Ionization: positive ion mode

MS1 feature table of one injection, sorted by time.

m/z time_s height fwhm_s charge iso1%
263.245 776 7.1e0 3 - -
241.885 777 4.2e1 6 - -
143.966 778 4.6e1 5 - -
138.975 778 1.5e1 7 - -
313.907 778 1.1e1 6 - -
130.967 779 1.3e1 14 - -
112.958 779 9.1e0 4 - -
604.225 779 9.1e0 4 - -
451.154 779 6.1e0 3 - -
114.020 779 7.6e0 3 - -
113.017 780 3.8e1 26 - -
156.991 780 1.5e1 10 - -
140.959 780 2.3e1 7 - -
101.509 780 1.3e1 8 - -
634.447 781 1.9e1 6 - -
341.376 781 6.1e0 4 - -
241.890 781 4.1e1 8 - -
137.967 781 2.0e1 5 - -
873.536 781 6.1e0 5 - -
430.325 782 1.2e1 5 - -
101.010 782 1.2e1 5 - -
186.974 782 5.2e1 3 - -
245.884 782 1.5e1 4 - -
489.173 782 1.0e1 4 - -
683.424 782 6.1e0 5 - -
125.967 783 1.5e1 8 - -
595.407 783 1.0e1 4 - -
149.953 783 7.1e0 4 - -
156.993 783 1.5e1 6 - -
154.972 784 4.3e1 6 - -
112.521 784 3.7e1 7 - -
117.966 784 1.3e1 5 - -
306.892 784 6.1e0 5 - -
137.965 785 1.7e1 4 - -
341.269 785 1.6e1 4 - -
149.024 785 7.1e0 5 - -
115.969 785 3.0e1 13 - -
145.958 785 2.3e1 18 - -
678.490 785 1.2e1 6 - -
124.958 785 1.1e1 5 - -
140.997 786 3.8e1 21 - -
101.071 786 1.4e1 16 - -
112.518 787 2.5e1 8 - -
429.320 787 1.7e1 4 - -
101.505 787 1.3e1 4 - -
335.274 787 7.8e0 4 - -
417.244 787 2.4e1 8 - -
117.962 787 1.1e1 3 - -
424.365 787 7.8e0 6 - -
100.015 788 1.7e1 10 - -
595.381 788 1.1e1 3 - -
142.993 788 1.7e1 12 - -
178.987 788 9.7e0 9 - -
102.506 788 6.1e0 5 - -
570.460 789 1.7e1 6 - -
507.325 789 1.1e1 4 - -
242.879 789 1.0e1 4 - -
419.265 789 1.0e1 4 - -
338.276 790 2.1e1 4 - -
163.988 790 1.0e1 5 - -
614.480 790 6.1e0 6 - -
531.395 791 1.9e1 3 - -
113.964 791 3.9e1 9 - -
101.074 791 1.4e1 11 - -
639.187 791 9.1e0 3 - -
115.966 793 2.8e1 9 - -
108.024 793 8.1e0 9 - -
141.988 793 3.2e1 4 - -
965.528 793 1.9e1 2 - -
125.969 793 1.4e1 5 - -
126.972 793 6.5e0 6 - -
485.272 793 6.1e0 4 - -
271.102 794 2.1e1 6 - -
571.471 794 7.1e0 4 - -
466.267 794 4.2e1 3 - -
509.304 794 2.7e1 5 - -
538.204 794 2.0e1 4 - -
241.889 795 3.1e1 3 - -
102.128 795 9.6e0 4 - -
290.613 795 4.4e1 5 - -
302.983 795 4.4e1 6 - -
110.020 795 4.3e1 31 - -
223.993 796 3.3e1 14 - -
680.128 796 1.2e1 3 - -
1021.461 796 1.2e1 5 - -
269.960 796 8.5e0 4 - -
578.202 796 4.3e1 7 - -
300.980 796 2.6e1 17 - -
263.238 796 1.3e1 5 - -
418.251 796 1.0e1 4 - -
111.981 796 1.0e1 4 - -
126.977 796 9.6e0 5 - -
566.215 796 6.1e0 4 - -
531.385 797 2.2e1 2 - -
196.001 797 1.3e1 6 - -
546.404 797 1.1e1 6 - -
443.348 797 1.0e1 5 - -
114.016 797 8.1e0 10 - -
536.195 797 3.2e1 4 - -
100.011 797 1.5e1 7 - -
457.244 797 8.1e0 4 - -
492.298 798 1.2e1 2 - -
683.123 798 6.4e0 5 - -
142.983 798 2.0e1 4 - -
282.912 798 1.2e1 7 - -
101.069 799 1.3e1 7 - -
918.526 800 9.1e0 5 - -
108.020 800 7.1e0 4 - -
567.191 800 6.1e0 4 - -
271.097 800 2.2e1 4 - -
108.960 800 8.1e0 7 - -
241.889 801 3.8e1 8 - -
112.522 801 2.5e1 3 - -
156.993 801 1.4e1 7 - -
302.985 801 4.5e1 6 - -
466.273 801 4.1e1 6 - -
291.610 801 2.4e1 4 - -
145.954 801 2.1e1 4 - -
125.967 801 1.1e1 4 - -
270.101 802 4.9e1 33 - -
113.966 802 3.6e1 28 - -
269.099 802 1.7e1 5 - -
579.205 802 1.5e1 5 - -
578.191 802 3.8e1 7 - -
538.197 802 2.2e1 6 - -
130.966 802 1.0e1 6 - -
124.964 802 9.1e0 4 - -
146.984 802 8.1e0 5 - -
163.989 802 7.1e0 6 - -
541.196 803 3.7e1 6 1 39
223.987 803 3.4e1 8 - -
526.428 803 1.8e1 5 - -
290.615 803 5.0e1 13 - -
165.989 803 2.8e1 8 - -
338.282 803 2.3e1 6 - -
284.913 804 1.9e1 5 - -
128.960 804 1.6e1 3 - -
286.910 804 1.1e1 5 - -
159.963 804 7.1e0 6 - -
487.356 804 2.9e1 3 - -
112.519 805 3.0e1 13 - -
536.182 805 3.0e1 6 - -
491.273 805 2.8e1 13 - -
145.959 805 2.6e1 11 - -
256.917 805 1.3e1 3 - -
421.366 805 1.1e1 3 - -
115.967 806 2.5e1 4 - -
965.531 806 2.4e1 5 - -
639.129 806 2.0e1 7 - -
101.509 806 1.3e1 13 - -
505.258 806 4.9e1 8 - -
417.248 806 3.3e1 7 - -
182.191 806 6.1e0 6 - -
137.966 807 1.5e1 6 - -
124.952 807 6.1e0 5 - -
113.018 807 3.8e1 10 - -
473.277 807 2.2e1 6 - -
142.990 807 1.9e1 6 - -
304.981 807 1.6e1 7 - -
101.007 807 1.3e1 4 - -
186.977 808 4.4e1 9 - -
537.186 808 4.2e1 5 - -
141.001 808 3.7e1 6 - -
183.964 808 1.2e1 5 - -
185.989 808 8.1e0 4 - -
966.565 808 1.7e1 4 - -
254.916 808 8.1e0 5 - -
110.519 808 7.1e0 3 - -
541.188 809 3.3e1 2 1 39
578.195 809 2.9e1 5 - -
540.201 809 2.2e1 6 - -
156.984 809 1.5e1 4 - -
182.969 809 4.4e1 3 - -
509.288 809 1.5e1 4 - -
538.194 809 1.5e1 4 - -
149.030 809 7.5e0 5 - -
241.891 810 4.2e1 5 - -
142.996 810 1.6e1 4 - -
128.957 810 1.4e1 3 - -
143.963 810 5.2e1 49 - -
491.283 810 2.3e1 5 - -
100.013 810 2.1e1 23 - -
443.344 810 2.0e1 4 - -
108.017 810 7.1e0 4 - -
337.283 811 5.2e1 10 - -
483.280 811 5.1e1 6 - -
223.992 811 3.6e1 4 - -
101.011 811 1.2e1 4 - -
580.206 811 1.4e1 5 - -
302.983 812 4.4e1 8 - -
115.966 812 2.8e1 12 - -
417.243 812 2.8e1 4 - -
457.266 812 8.0e0 4 - -
511.225 812 7.1e0 5 - -
140.997 812 3.8e1 6 - -
140.956 812 2.0e1 9 - -
282.922 813 1.0e1 3 - -
158.965 813 3.7e1 19 - -
443.337 813 2.9e1 5 - -
473.270 813 2.4e1 5 - -
